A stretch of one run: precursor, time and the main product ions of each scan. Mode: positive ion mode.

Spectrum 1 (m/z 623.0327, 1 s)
+++ 50-100%: 540.0067, 623.0323
++ 10-50%: 393.9731, 413.9779, 415.9723, 455.9895, 475.9927, 477.9890, 541.0094, 558.0178
+ 0-10%: 331.9547, 351.9593, 353.9556, 457.9839

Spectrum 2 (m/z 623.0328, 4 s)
+++ 50-100%: 540.0062, 623.0305
++ 10-50%: 393.9711, 415.9711, 455.9891, 475.9929, 477.9868, 558.0130
+ 0-10%: 331.9568, 351.9626, 413.9754, 457.9873, 541.0100, 559.0178

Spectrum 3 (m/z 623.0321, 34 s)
+++ 50-100%: 540.0062, 623.0312
++ 10-50%: 393.9698, 413.9774, 415.9714, 475.9955, 477.9889, 558.0180
+ 0-10%: 289.9430, 331.9551, 351.9595, 455.9875, 457.9838, 541.0102

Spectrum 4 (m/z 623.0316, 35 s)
+++ 50-100%: 540.0054, 623.0328
++ 10-50%: 393.9676, 455.9869, 475.9954, 477.9892, 541.0103, 558.0162
+ 0-10%: 331.9579, 333.9544, 351.9588, 373.9677, 413.9760, 415.9747

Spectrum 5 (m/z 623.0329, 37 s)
+++ 50-100%: 540.0058, 623.0314
++ 10-50%: 393.9724, 413.9779, 415.9712, 455.9873, 475.9939, 477.9883, 541.0084, 558.0178
+ 0-10%: 351.9616, 395.9653, 457.9841, 478.9890

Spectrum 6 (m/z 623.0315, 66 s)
+++ 50-100%: 540.0076, 623.0319
++ 10-50%: 393.9724, 455.9881, 475.9916, 477.9913, 541.0079, 558.0143
+ 0-10%: 289.9430, 309.9523, 331.9558, 413.9755, 415.9716, 478.9881

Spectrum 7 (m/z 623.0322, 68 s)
+++ 50-100%: 540.0063, 623.0320
++ 10-50%: 393.9738, 413.9782, 415.9728, 455.9889, 475.9896, 477.9901, 541.0098, 558.0154
+ 0-10%: 331.9606, 333.9524, 457.9777, 559.0236

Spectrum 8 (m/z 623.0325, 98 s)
+++ 50-100%: 540.0067, 623.0324
++ 10-50%: 393.9681, 455.9907, 475.9923, 477.9894, 558.0185
+ 0-10%: 331.9502, 351.9598, 352.9445, 413.9806, 415.9772, 457.9799, 541.0087

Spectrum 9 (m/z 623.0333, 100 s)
+++ 50-100%: 540.0056, 623.0333
++ 10-50%: 331.9545, 393.9701, 455.9867, 475.9957, 477.9919, 558.0161
+ 0-10%: 413.9731, 415.9738, 416.9579, 457.9795, 541.0122, 559.0126

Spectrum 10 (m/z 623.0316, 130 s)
+++ 50-100%: 540.0060, 623.0308
++ 10-50%: 393.9721, 415.9721, 455.9860, 475.9975, 477.9879, 558.0151
+ 0-10%: 168.0045, 351.9572, 353.9624, 413.9729, 457.9791, 541.0106

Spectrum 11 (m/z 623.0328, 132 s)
+++ 50-100%: 540.0056, 623.0319
++ 10-50%: 393.9739, 415.9767, 455.9845, 475.9955, 477.9896, 558.0134
+ 0-10%: 289.9425, 331.9533, 413.9810, 457.9807, 478.9972, 541.0098

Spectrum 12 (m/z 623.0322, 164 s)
+++ 50-100%: 540.0054, 623.0322
++ 10-50%: 351.9609, 393.9705, 415.9725, 455.9883, 475.9958, 477.9911, 541.0035, 558.0162
+ 0-10%: 331.9566, 353.9521, 413.9776, 478.9911

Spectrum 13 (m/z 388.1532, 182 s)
+++ 50-100%: 176.0812
++ 10-50%: 148.0516, 148.0862, 388.1586
+ 0-10%: 177.0857, 219.1179

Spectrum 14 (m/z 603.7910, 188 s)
+++ 50-100%: 120.0812, 302.0991, 431.1554, 445.2532, 574.2943, 603.7922
++ 10-50%: 284.0871, 403.1617, 421.1731, 449.1666, 534.2555, 544.2399, 562.2505, 575.2953

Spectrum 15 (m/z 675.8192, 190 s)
+++ 50-100%: 445.2530, 645.3328, 675.8177
++ 10-50%: 102.0546, 187.0695, 274.1046, 428.1409, 446.1506, 574.2921, 575.2046, 575.2990, 593.2159, 646.3347, 647.3367

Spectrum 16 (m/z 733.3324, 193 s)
+++ 50-100%: 645.3315, 733.3306
++ 10-50%: 389.1311, 445.2512, 561.1793, 574.2938, 632.3010, 646.3352, 708.2456, 724.3249
+ 0-10%: 242.0780, 260.0882, 575.2985, 724.8285

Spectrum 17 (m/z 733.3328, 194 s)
+++ 50-100%: 645.3317, 733.3339
++ 10-50%: 187.0706, 242.0801, 389.1328, 445.2566, 446.1501, 561.1798, 574.2986, 603.7857, 632.2929, 644.0130, 646.3362, 708.2447

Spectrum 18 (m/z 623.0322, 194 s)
+++ 50-100%: 540.0058, 623.0314
++ 10-50%: 393.9701, 415.9731, 455.9846, 475.9973, 477.9901, 558.0176
+ 0-10%: 331.9512, 333.9474, 353.9564, 413.9784, 478.9898, 541.0066

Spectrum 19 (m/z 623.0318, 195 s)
+++ 50-100%: 540.0063, 623.0313
++ 10-50%: 393.9710, 413.9760, 415.9772, 455.9884, 475.9940, 477.9911, 541.0080, 558.0145
+ 0-10%: 351.9593, 353.9551, 478.9740, 559.0208

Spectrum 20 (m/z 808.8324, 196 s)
+++ 50-100%: 808.8321
++ 10-50%: 445.2521, 760.3291
+ 0-10%: 388.2333, 398.9068, 442.1594, 446.2451, 574.2876, 598.1571, 644.0090, 645.3427, 759.8514, 799.8392

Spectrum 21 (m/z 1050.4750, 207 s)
+++ 50-100%: 1050.4752
++ 10-50%: 489.2259, 633.2881, 762.3299
+ 0-10%: 418.1960, 544.2350, 562.2549, 615.2883, 616.2814, 634.3029, 744.3307, 763.3319, 819.3499, 877.3796

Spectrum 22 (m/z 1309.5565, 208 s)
+++ 50-100%: 1309.5536
+ 0-10%: 602.3146, 749.3815, 821.3192, 892.3667, 893.3690, 894.3986, 1021.4035, 1022.4182, 1024.4293, 1135.4557, 1192.4796, 1291.2085

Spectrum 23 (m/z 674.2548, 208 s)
+++ 50-100%: 674.2532
+ 0-10%: 289.1487, 295.0149, 489.2339, 571.7491, 573.2186, 607.6979, 616.7476, 617.7406, 624.7209, 625.2178, 665.2407

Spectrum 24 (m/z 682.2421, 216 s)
+++ 50-100%: 682.2393
+ 0-10%: 253.1254, 491.6636, 542.1845, 548.6818, 556.1736, 612.7742, 615.7055, 629.7231, 630.2192, 630.7141, 639.2187, 673.2339, 674.2459

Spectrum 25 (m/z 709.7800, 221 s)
+++ 50-100%: 120.0810, 177.0875
++ 10-50%: 235.1094, 324.1525, 346.1376, 382.1733, 576.2103, 657.2456, 665.2505, 665.7532, 700.7711, 709.7759
+ 0-10%: 497.2000, 550.2335

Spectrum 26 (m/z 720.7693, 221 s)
+++ 50-100%: 717.7591, 718.2596
++ 10-50%: 718.7620, 719.2645, 720.7672
+ 0-10%: 682.2410, 682.7405, 709.2436

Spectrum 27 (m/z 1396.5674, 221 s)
+++ 50-100%: 1073.4170, 1220.4875, 1396.5674
++ 10-50%: 657.2900, 869.3159, 870.3369, 926.3477, 927.3360, 1074.4194, 1221.4886, 1222.4907, 1307.5066, 1308.5190, 1379.5590

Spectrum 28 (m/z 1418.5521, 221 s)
+++ 50-100%: 1418.5463
+ 0-10%: 1249.6255, 1417.0433

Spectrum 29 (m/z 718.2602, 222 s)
+++ 50-100%: 718.2560
+ 0-10%: 120.0829, 177.0845, 324.1562, 527.1792, 527.6731, 528.1876, 584.1880, 584.6851, 682.2405, 682.7400, 683.2477, 708.7556, 709.7517

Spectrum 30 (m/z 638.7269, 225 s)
+++ 50-100%: 638.7257
++ 10-50%: 565.1887
+ 0-10%: 120.0812, 166.0890, 454.1461, 483.6504, 491.6617, 542.1824, 556.6918, 565.6923, 566.2008, 616.7239, 630.2098, 630.7175

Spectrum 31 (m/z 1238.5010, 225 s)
+++ 50-100%: 869.3203, 1073.4131, 1238.4923
++ 10-50%: 628.2623, 740.2845, 741.2813, 742.2988, 870.3330, 926.3495, 927.3508, 1045.4220, 1046.4255, 1074.4135, 1221.4795

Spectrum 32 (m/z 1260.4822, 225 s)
+++ 50-100%: 1260.4762
+ 0-10%: 148.0762, 644.0119

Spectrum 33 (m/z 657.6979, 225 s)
+++ 50-100%: 657.6958
++ 10-50%: 648.6915, 649.1898
+ 0-10%: 595.1555, 615.0742, 650.6976

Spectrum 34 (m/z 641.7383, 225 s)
+++ 50-100%: 638.7238, 639.2269
++ 10-50%: 120.0808, 565.1897, 565.6942, 639.7269
+ 0-10%: 542.6828, 556.1863, 640.2264, 641.7337

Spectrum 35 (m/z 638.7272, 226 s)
+++ 50-100%: 638.7242
++ 10-50%: 565.1909, 565.6982
+ 0-10%: 120.0804, 483.1546, 491.6518, 505.1658, 505.6588, 556.1915, 556.6826, 566.1981, 602.0302, 630.2084, 630.7111

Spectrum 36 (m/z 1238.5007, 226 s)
+++ 50-100%: 740.2858, 869.3290, 1073.4203, 1238.4941
++ 10-50%: 741.2872, 852.3057, 870.3326, 926.3505, 927.3374, 1045.4346, 1046.4266, 1074.4214, 1075.4202, 1220.4880

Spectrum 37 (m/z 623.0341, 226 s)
+++ 50-100%: 540.0080, 623.0320
++ 10-50%: 120.0813, 415.9770, 455.9870, 477.9885, 558.0147
+ 0-10%: 166.0860, 331.9579, 351.9615, 393.9694, 413.9763, 475.9901, 541.0112

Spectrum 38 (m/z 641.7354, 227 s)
+++ 50-100%: 638.7274, 639.2272
++ 10-50%: 565.1876, 639.7246, 640.2305, 641.7398
+ 0-10%: 120.0815, 505.6595, 506.1502, 543.2070, 565.6936, 566.4521, 630.7125, 638.9684

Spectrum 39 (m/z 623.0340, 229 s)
+++ 50-100%: 540.0067, 623.0314
++ 10-50%: 393.9708, 455.9841, 475.9919, 477.9862, 558.0175
+ 0-10%: 331.9525, 351.9607, 373.9625, 391.9745, 413.9754, 415.9704, 541.0096

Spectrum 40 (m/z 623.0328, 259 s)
+++ 50-100%: 540.0071, 623.0327
++ 10-50%: 393.9701, 455.9901, 475.9922, 477.9893, 558.0161
+ 0-10%: 125.9930, 331.9546, 351.9578, 353.9521, 413.9731, 415.9725, 541.0128

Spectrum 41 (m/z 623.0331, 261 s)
+++ 50-100%: 540.0067, 623.0326
++ 10-50%: 393.9725, 455.9868, 475.9944, 477.9891, 558.0163
+ 0-10%: 331.9528, 413.9772, 415.9736, 457.9842, 541.0111, 559.0295

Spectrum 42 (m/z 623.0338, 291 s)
+++ 50-100%: 540.0065, 623.0309
++ 10-50%: 393.9696, 413.9776, 455.9861, 475.9927, 477.9893, 541.0078, 558.0142
+ 0-10%: 269.9377, 331.9511, 353.9595, 415.9703

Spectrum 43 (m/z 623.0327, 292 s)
+++ 50-100%: 540.0079, 623.0321
++ 10-50%: 393.9706, 455.9859, 475.9927, 477.9901, 558.0164
+ 0-10%: 269.9366, 331.9543, 413.9785, 415.9732, 457.9937, 478.9904, 541.0085

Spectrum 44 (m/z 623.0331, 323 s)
+++ 50-100%: 540.0068, 623.0330
++ 10-50%: 393.9703, 455.9880, 475.9984, 477.9892, 558.0178
+ 0-10%: 331.9557, 351.9590, 353.9555, 413.9724, 415.9730, 457.9816, 541.0082

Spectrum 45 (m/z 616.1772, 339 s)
+++ 50-100%: 616.1766
++ 10-50%: 557.1676, 558.1690
+ 0-10%: 209.1241, 351.9572, 455.9846, 457.9832, 478.7249, 559.2001, 614.1810

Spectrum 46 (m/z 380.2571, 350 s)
+++ 50-100%: 264.2683
++ 10-50%: 82.0660, 265.2731
+ 0-10%: 65.0409, 81.0714, 93.0705, 96.0805, 109.1004, 122.1015, 137.0946, 228.9718, 262.2577, 263.2526, 266.2812

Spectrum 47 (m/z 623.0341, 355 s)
+++ 50-100%: 540.0056, 623.0305
++ 10-50%: 413.9752, 415.9720, 455.9861, 475.9944, 477.9859, 541.0060, 558.0153
+ 0-10%: 291.9411, 351.9622, 353.9577, 373.9661, 393.9719

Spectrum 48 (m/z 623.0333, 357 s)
+++ 50-100%: 540.0063, 623.0331
++ 10-50%: 393.9706, 413.9754, 415.9736, 455.9878, 475.9968, 477.9905, 558.0162
+ 0-10%: 289.9421, 331.9533, 476.9941, 541.0104, 559.0128

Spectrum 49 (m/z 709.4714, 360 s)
+++ 50-100%: 709.4711
+ 0-10%: 342.0198, 505.2535, 540.9529

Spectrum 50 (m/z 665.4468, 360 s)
+++ 50-100%: 665.4423
++ 10-50%: 286.9861
+ 0-10%: 104.1051, 184.0740, 505.2284

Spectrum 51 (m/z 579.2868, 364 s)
+++ 50-100%: 577.3930
++ 10-50%: 104.1082
+ 0-10%: 184.0724, 236.9228, 311.1925, 417.1649, 435.1812, 457.2375, 465.2046, 476.2332, 476.3130

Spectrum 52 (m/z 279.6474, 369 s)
+++ 50-100%: 124.9991, 184.0725
++ 10-50%: 86.0959, 104.1064, 112.9908, 118.9196, 136.9307, 162.9481, 166.0655, 180.9578, 181.0263, 192.9557, 210.9655, 240.0994

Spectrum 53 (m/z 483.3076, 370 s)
+++ 50-100%: 184.0731
++ 10-50%: 104.1068, 464.3214, 483.3024
+ 0-10%: 105.1103, 124.9986, 258.1091, 299.2588

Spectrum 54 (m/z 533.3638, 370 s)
+++ 50-100%: 533.3641
++ 10-50%: 184.0775
+ 0-10%: 115.0771, 125.0000, 337.2132

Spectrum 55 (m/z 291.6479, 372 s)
+++ 50-100%: 124.9991, 184.0735, 240.1013
++ 10-50%: 86.0980, 93.0695, 104.1080, 112.9920, 136.9309, 139.0332, 162.9451, 166.0623, 181.0260, 192.9591, 216.9800

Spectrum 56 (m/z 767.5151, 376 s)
+++ 50-100%: 767.5154
++ 10-50%: 104.1082, 542.3225
+ 0-10%: 520.3395, 521.3476, 539.8283, 566.3184, 586.6234, 616.2465, 617.1167, 633.1586

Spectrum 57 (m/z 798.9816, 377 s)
+++ 50-100%: 104.1071, 542.3213
++ 10-50%: 483.2467, 520.3419, 539.3135, 539.8232, 543.3270, 544.3379, 566.3262, 798.9856
+ 0-10%: 506.2732, 507.2486, 521.3411, 570.2689

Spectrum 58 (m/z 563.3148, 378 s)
+++ 50-100%: 104.1074, 507.2483
++ 10-50%: 508.2576
+ 0-10%: 86.0981, 184.0714, 361.2791, 563.3114

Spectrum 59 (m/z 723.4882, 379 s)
+++ 50-100%: 723.4838
+ 0-10%: 190.0867

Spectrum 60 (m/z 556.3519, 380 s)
+++ 50-100%: 556.3509
++ 10-50%: 89.0598
+ 0-10%: 553.3322

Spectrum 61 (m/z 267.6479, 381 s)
+++ 50-100%: 184.0742
++ 10-50%: 86.0965, 104.1080, 112.9921, 118.9220, 125.0004, 130.0246, 136.9332, 139.0298, 162.9477, 180.9572, 181.0259, 185.0773, 240.0974

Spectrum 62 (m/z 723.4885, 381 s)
+++ 50-100%: 723.4867
++ 10-50%: 104.1073, 518.3228
+ 0-10%: 128.9564, 313.2702, 360.6844, 459.2494, 519.3240, 554.1747, 628.8972, 642.9932

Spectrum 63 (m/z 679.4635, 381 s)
+++ 50-100%: 679.4591
++ 10-50%: 104.1073, 240.0987
+ 0-10%: 184.0729, 518.3167

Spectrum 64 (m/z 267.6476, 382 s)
+++ 50-100%: 184.0743
++ 10-50%: 86.0975, 104.1069, 112.9915, 118.9200, 124.9997, 136.9326, 162.9470, 166.0631, 180.9568, 185.0780, 240.0991
+ 0-10%: 139.0327, 198.9667

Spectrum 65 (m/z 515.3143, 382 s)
+++ 50-100%: 146.9825, 459.2483
++ 10-50%: 104.1076, 313.2751, 460.2490, 512.8244, 515.3154
+ 0-10%: 86.0981, 184.0745, 240.0979, 512.3283, 513.3250

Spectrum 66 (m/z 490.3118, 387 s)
+++ 50-100%: 490.3140
++ 10-50%: 104.1082, 184.0752
+ 0-10%: 99.9912, 388.6670, 463.7695, 487.2620, 487.3097, 488.2781

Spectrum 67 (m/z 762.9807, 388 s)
+++ 50-100%: 518.3221, 762.9797
++ 10-50%: 104.1074, 515.3146, 515.8159, 519.3265
+ 0-10%: 459.2495, 496.3398, 516.3182

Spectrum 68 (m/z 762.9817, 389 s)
+++ 50-100%: 518.3226, 762.9796
++ 10-50%: 104.1072, 184.0752, 515.3106, 515.8138, 519.3270
+ 0-10%: 459.2451, 516.3145, 520.3248, 760.5857

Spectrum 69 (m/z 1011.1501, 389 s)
+++ 50-100%: 518.3235
++ 10-50%: 104.1071, 519.3281, 1011.1449
+ 0-10%: 496.3322, 520.3237

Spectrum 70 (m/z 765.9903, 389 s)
+++ 50-100%: 104.1075, 518.3195
++ 10-50%: 459.2531, 515.3115, 519.3274, 762.9780, 763.4800
+ 0-10%: 460.2561, 478.3309, 496.3407, 515.8183, 534.2968, 763.9747

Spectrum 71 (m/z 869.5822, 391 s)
+++ 50-100%: 869.5789
++ 10-50%: 104.1079
+ 0-10%: 132.9875, 216.0925, 271.1798, 544.3389, 545.3580, 560.7333, 647.4158, 723.0705

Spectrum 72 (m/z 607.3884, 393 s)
+++ 50-100%: 607.3851
++ 10-50%: 104.1067
+ 0-10%: 89.0596, 131.0729, 189.1483, 485.2679, 544.3389, 560.2993, 561.2998

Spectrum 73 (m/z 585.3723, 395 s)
+++ 50-100%: 585.3731
+ 0-10%: 87.0630, 89.0588, 101.0958, 295.1599, 382.8492, 463.2165, 518.3171, 524.2748, 525.1789, 525.2677, 582.8668, 582.9132

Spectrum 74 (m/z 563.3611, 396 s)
+++ 50-100%: 563.3582
+ 0-10%: 133.0873, 288.9265, 457.2108, 475.2149, 504.3391, 518.2626, 560.3538

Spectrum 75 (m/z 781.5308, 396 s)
+++ 50-100%: 184.0743, 781.5244
+ 0-10%: 104.1070, 158.0917, 544.3359

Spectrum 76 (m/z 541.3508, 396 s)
+++ 50-100%: 104.1081, 485.2658
++ 10-50%: 486.2657, 541.3437
+ 0-10%: 146.9825, 339.2902, 372.1871, 504.3463, 512.2958

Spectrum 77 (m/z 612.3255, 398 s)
+++ 50-100%: 104.1081, 485.2650, 544.3353
++ 10-50%: 184.0739, 339.2852, 486.2667, 545.3455
+ 0-10%: 350.1354, 457.7080, 463.2183, 487.2815, 504.2730, 512.2656, 578.7106

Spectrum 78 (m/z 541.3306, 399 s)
+++ 50-100%: 104.1075, 485.2638
++ 10-50%: 486.2668, 541.3311
+ 0-10%: 86.0972, 339.2889, 504.3442, 511.7964, 512.2936

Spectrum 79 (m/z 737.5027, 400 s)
+++ 50-100%: 737.5030
++ 10-50%: 184.0750
+ 0-10%: 104.1082, 319.1674, 336.9226, 559.6288, 587.1553

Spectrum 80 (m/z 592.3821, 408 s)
+++ 50-100%: 592.3774
++ 10-50%: 184.0713
+ 0-10%: 133.0831, 506.3679, 519.7459, 589.3711, 590.3732

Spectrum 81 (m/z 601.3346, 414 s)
+++ 50-100%: 341.3040
++ 10-50%: 261.0374, 342.3078
+ 0-10%: 83.0836, 104.1067, 123.1149, 137.1347, 155.0129, 267.2680, 310.9344, 343.3210

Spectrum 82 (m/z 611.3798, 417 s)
+++ 50-100%: 611.3794
++ 10-50%: 104.1079, 162.9455, 487.2824
+ 0-10%: 86.0951, 146.9806, 184.0729, 200.9537, 236.9821, 307.1434, 341.3036, 404.9634, 546.3473, 608.3295

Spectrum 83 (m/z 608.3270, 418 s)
+++ 50-100%: 104.1096, 146.9810, 506.2987, 547.3638
++ 10-50%: 89.0588, 162.9419, 240.1091, 337.2068, 341.3031, 342.3128, 477.2256, 487.2778, 562.3202, 608.3235

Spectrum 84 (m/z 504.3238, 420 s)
+++ 50-100%: 461.2632
++ 10-50%: 443.2492, 462.2687, 504.3274
+ 0-10%: 341.3000, 441.2972, 501.3176

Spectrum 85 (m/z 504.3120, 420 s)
+++ 50-100%: 461.2629
++ 10-50%: 195.0032, 341.3040, 443.2509, 462.2673
+ 0-10%: 85.1016, 103.0757, 292.8773, 302.9887, 342.3091, 343.1918, 353.6530, 355.2102, 444.2563

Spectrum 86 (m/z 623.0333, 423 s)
+++ 50-100%: 540.0066, 623.0334
++ 10-50%: 393.9713, 415.9702, 455.9882, 475.9929, 477.9903, 558.0145, 621.3998
+ 0-10%: 289.9424, 331.9536, 351.9608, 413.9721, 541.0035

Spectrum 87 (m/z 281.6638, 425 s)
+++ 50-100%: 104.1072, 112.9916, 184.0747
++ 10-50%: 86.0974, 118.9206, 124.9997, 136.9315, 162.9463, 180.9590, 192.9582, 210.9671
+ 0-10%: 131.0016, 154.9417, 198.9669

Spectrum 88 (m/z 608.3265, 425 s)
+++ 50-100%: 104.1074
++ 10-50%: 341.3027, 447.2256, 459.2210, 477.2323, 487.2780, 488.2831, 506.2928, 510.7687, 546.3510, 562.3166, 608.3239
+ 0-10%: 465.2238, 511.2764

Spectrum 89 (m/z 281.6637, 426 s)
+++ 50-100%: 104.1078, 112.9916, 184.0730
++ 10-50%: 86.0960, 118.9201, 124.9998, 131.0006, 136.9308, 162.9473, 180.9562, 192.9564, 198.9686, 210.9680
+ 0-10%: 130.0258

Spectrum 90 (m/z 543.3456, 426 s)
+++ 50-100%: 104.1075, 487.2795
++ 10-50%: 488.2837, 543.3436
+ 0-10%: 506.3564, 513.8118

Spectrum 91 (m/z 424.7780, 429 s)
+++ 50-100%: 343.1949
++ 10-50%: 86.0968, 344.1998, 345.2117, 361.2104
+ 0-10%: 85.0301, 124.9984, 162.9462, 220.9336, 258.0412, 264.2693, 337.2126, 341.2263, 346.2146

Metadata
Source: Homo sapiens
Acquired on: maXis
Preparation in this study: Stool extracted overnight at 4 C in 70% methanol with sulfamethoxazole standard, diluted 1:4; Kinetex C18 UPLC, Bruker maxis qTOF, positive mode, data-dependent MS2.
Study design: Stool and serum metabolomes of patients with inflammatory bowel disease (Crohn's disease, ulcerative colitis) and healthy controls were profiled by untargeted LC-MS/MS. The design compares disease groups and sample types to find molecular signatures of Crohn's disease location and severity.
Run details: clinical group: inflammatory bowel disease; material: blood serum
Data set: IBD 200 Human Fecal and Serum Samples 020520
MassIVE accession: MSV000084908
